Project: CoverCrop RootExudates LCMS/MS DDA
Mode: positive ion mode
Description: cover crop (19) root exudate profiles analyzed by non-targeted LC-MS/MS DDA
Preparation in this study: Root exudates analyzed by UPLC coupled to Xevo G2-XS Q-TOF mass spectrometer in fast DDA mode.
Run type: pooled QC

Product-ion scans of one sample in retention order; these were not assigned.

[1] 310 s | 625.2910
616.8082=305  609.3052=356  609.2766=305  608.3037=687  608.2778=373  607.3500=288  607.2822=390  607.2437=534  586.3200=785  567.3015=1000  556.0841=449  535.3909=348  529.2130=297  520.7809=822  496.1778=348  490.1275=305  477.2269=483  405.1225=297  277.2397=365  251.1076=424  218.1589=593  130.0505=305

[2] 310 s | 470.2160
453.1850=300  452.2560=423  392.1998=476  388.7952=300  358.2703=391  341.2480=364  325.2614=685  324.7621=663  301.0945=284  297.1686=305  269.0410=353  268.2194=364  229.0865=706  228.1670=300  219.1738=407  215.0555=401  207.0699=728  204.9805=289  149.0297=976  149.0219=1000  114.0880=363  100.1172=530

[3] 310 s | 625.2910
617.7258=675  586.3122=571  581.2623=714  567.2871=792  555.2712=558  546.8083=636  532.2178=480  523.2838=857  519.3012=831  501.8263=584  498.2637=468  477.2361=701  429.2784=455  417.2270=558  358.6802=584  341.0765=1000  285.1395=636  277.0499=922  255.1722=545  207.0734=464  196.1396=597  100.1107=442

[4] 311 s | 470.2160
438.5164=401  387.1237=378  371.2313=448  370.2242=541  333.2775=352  325.2605=424  322.2480=645  316.1731=355  296.1488=575  272.1677=477  268.2193=541  229.0833=653  228.1598=599  207.0670=1000  204.9824=599  189.1042=349  149.0311=747  149.0234=659  115.0953=442  114.0965=459  114.0892=663  112.1154=849

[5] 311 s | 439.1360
421.2213=47  387.1594=59  380.2605=65  375.0469=55  358.2065=48  320.1474=68  319.1404=123  251.0871=52  238.2201=91  215.0887=46  207.0657=365  207.0419=58  195.0733=44  171.0957=44  158.0528=83  157.0511=1000  149.0259=827  144.0610=42  139.0374=45  112.1126=130  111.0474=68  99.0072=349

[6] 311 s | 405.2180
387.2182=577  387.1780=390  365.1965=829  365.1711=455  343.1706=461  324.1875=878  302.2503=382  299.1707=374  271.1112=390  265.1011=497  259.0256=374  255.7208=610  217.0554=431  210.1059=398  207.0599=496  179.1095=569  164.1251=447  157.0498=429  149.0236=1000  143.1099=463  123.0748=358  112.1098=870

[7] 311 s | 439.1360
430.2894=57  422.2844=79  421.2135=53  381.1904=52  377.2477=46  319.1429=101  319.1299=40  278.1565=53  265.1073=49  245.1451=41  231.0458=50  215.0951=54  207.0672=299  201.1223=51  157.0516=1000  149.0279=372  129.0632=56  114.0946=66  112.1223=40  112.1119=61  99.0074=220  87.0453=43

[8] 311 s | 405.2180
387.2715=435  378.2415=648  361.1784=1000  330.0771=546  304.1618=639  289.1252=574  276.0040=546  262.1158=648  219.0742=435  217.1821=667  215.0963=516  207.0718=796  207.0613=426  206.1226=463  189.0616=463  150.0347=444  149.0239=952  145.1392=528  114.0995=512  112.1124=905  111.0576=454  111.0509=466

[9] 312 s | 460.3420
460.3450=85  403.3438=177  402.3348=1000

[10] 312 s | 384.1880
324.1496=99  322.2519=128  303.1742=252  303.1414=144  295.2017=112  264.1250=142  247.2022=112  230.2285=175  227.1804=117  215.0572=102  213.2028=260  213.0763=102  210.1467=171  209.1656=106  182.1282=97  177.1079=189  166.1291=193  166.1191=125  136.0779=99  114.0919=1000  113.0770=203  100.1161=125

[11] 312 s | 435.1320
418.3325=165  418.2538=213  417.2166=128  417.2021=145  391.2009=111  339.0459=184  338.0279=166  337.0170=351  325.2061=124  324.2222=119  319.1006=116  265.1051=164  258.1541=121  247.0453=119  227.0540=155  224.1747=138  207.0765=289  207.0632=1000  204.9758=204  175.1491=162  149.0244=988  100.1168=124

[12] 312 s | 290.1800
285.7375=101  272.2609=138  272.2007=1000  263.1954=90  245.2056=173  244.2159=173  231.8760=103  191.0845=109  190.1664=111  189.1500=121  188.1408=181  162.0901=119  161.0964=226  151.0387=90  150.0891=142  136.0832=107  133.1069=140  133.0649=138  132.0845=578  131.0914=160  121.0384=105  100.1098=95

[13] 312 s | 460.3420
460.3391=44  403.3410=197  402.3376=1000

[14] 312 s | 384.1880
367.2771=527  366.2194=332  355.2199=344  343.1880=401  338.2193=699  323.2331=275  322.2269=338  302.1342=315  243.1465=286  225.0838=338  210.1687=510  210.1442=298  209.1440=275  207.0673=665  196.1645=321  181.0477=275  162.0642=424  121.0654=286  114.0985=438  114.0909=1000  111.0501=355  100.1132=525

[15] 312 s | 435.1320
418.3354=205  418.2135=187  387.6851=159  363.1743=142  337.0329=180  337.0159=414  305.0912=241  265.1161=225  255.0653=206  227.0509=147  207.0664=1000  204.9866=147  193.1496=147  189.0702=187  184.0733=154  167.0408=171  167.0321=308  149.0862=291  149.0295=406  149.0210=286  112.1163=323  112.1106=287

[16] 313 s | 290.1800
273.2144=239  272.2027=1000  262.2167=133  233.0609=233  231.1823=164  230.1553=139  221.9915=139  190.1567=133  189.1612=154  189.1507=196  177.0676=142  149.0243=251  143.0866=223  132.0788=616  124.1022=151  123.0654=151  121.1116=196  120.0776=130  119.0887=181  115.0521=151  102.0538=251  91.0598=133

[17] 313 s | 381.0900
207.0666=372  189.0567=186  150.0252=53  149.0232=1000  121.0299=43

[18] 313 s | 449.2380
449.2426=1000  432.2980=253  431.2113=186  413.3049=157  403.2176=139  391.1236=147  390.3022=137  390.2281=175  367.1728=137  349.2791=137  279.0963=137  279.0025=134  264.0409=175  257.1589=206  235.0690=147  207.0717=283  204.9924=152  192.1849=139  167.0300=230  149.0238=258  127.0756=160  112.1121=215

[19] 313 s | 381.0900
207.0667=356  189.0553=131  150.0303=59  149.0241=1000

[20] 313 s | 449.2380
449.2368=1000  432.2483=341  409.2195=220  404.2972=241  396.3323=190  389.8106=272  386.1927=336  359.2563=194  340.3352=185  337.0489=306  273.1021=190  265.1164=301  227.1865=610  184.0621=194  174.0728=194  161.1421=246  149.0315=485  149.0232=358  142.1181=185  114.0865=181  112.1175=319  92.0546=220

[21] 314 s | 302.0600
285.1852=118  244.1412=121  227.0697=109  221.1278=1000  220.9589=197  219.1478=118  216.1419=212  201.1400=129  191.0730=126  190.0599=129  176.9646=115  175.1223=958  174.0903=162  173.1379=232  169.1062=218  164.0559=179  163.0822=121  149.0941=212  145.1095=182  144.0481=363  112.1142=97  103.0221=165

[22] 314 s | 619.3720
603.3618=65  587.2985=64  436.3223=60  303.7344=44  293.1724=45  275.1823=69  231.1643=73  221.1480=66  177.1116=208  175.1037=83  134.0885=51  133.0858=1000  131.0733=76  99.0861=45  99.0783=60  89.0618=480  87.0540=64  87.0466=89

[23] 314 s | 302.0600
284.2078=89  266.2014=97  221.1340=1000  221.1204=279  220.1577=236  220.1301=155  213.0673=75  203.1259=78  176.9632=77  175.1333=424  175.1217=752  172.0834=94  169.1082=77  148.1168=119  143.0870=85  139.0534=94  138.0645=99  132.0843=83  132.0772=81  131.0918=77  95.0859=83  91.0577=114

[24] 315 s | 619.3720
587.2815=53  471.7425=43  327.2018=107  231.1595=46  177.1132=262  175.1066=42  175.0991=40  143.1078=53  133.0873=1000  131.0735=80  89.0654=76  89.0590=287

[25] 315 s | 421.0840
266.1119=58  265.1075=750  230.0522=58  229.0473=1000  208.0701=65  207.0655=868  171.0058=115  149.0235=384

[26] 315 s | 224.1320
210.1170=116  209.1282=350  209.1182=1000  208.1209=391  208.1093=598  195.1086=189  154.0631=117  153.0700=277  152.0748=105  142.9062=103  142.1346=449  139.9908=111  125.0623=130  124.0775=99  114.0970=173  100.1096=96  97.9700=109  96.0865=356  79.0542=142  72.0828=111  69.0691=156  55.0545=119

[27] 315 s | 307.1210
290.2133=1000  262.2182=111

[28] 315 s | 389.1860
353.2030=305  344.2114=299  326.2859=352  265.1171=336  265.1079=306  265.0943=299  260.0801=358  249.1243=299  233.1316=376  210.1527=883  207.0665=376  204.9647=370  196.1716=294  155.1303=364  149.0233=587  141.1092=464  114.0983=1000  114.0898=469  112.0951=446  104.0757=552  104.0705=628  100.1115=393

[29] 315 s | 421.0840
265.1069=395  230.0507=67  229.0473=1000  208.0692=49  207.0655=754  171.0063=115  149.0238=365

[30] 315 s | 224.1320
210.1238=254  209.1206=1000  208.1131=392  195.1023=128  182.1490=153  182.1393=104  153.1096=78  153.0725=98  152.0707=96  151.0565=53  149.0267=54  139.0883=97  125.0617=174  114.0984=112  114.0917=146  100.1152=90  97.9734=223  97.0622=59  96.0868=128  96.0812=104  83.0857=87  79.0560=73
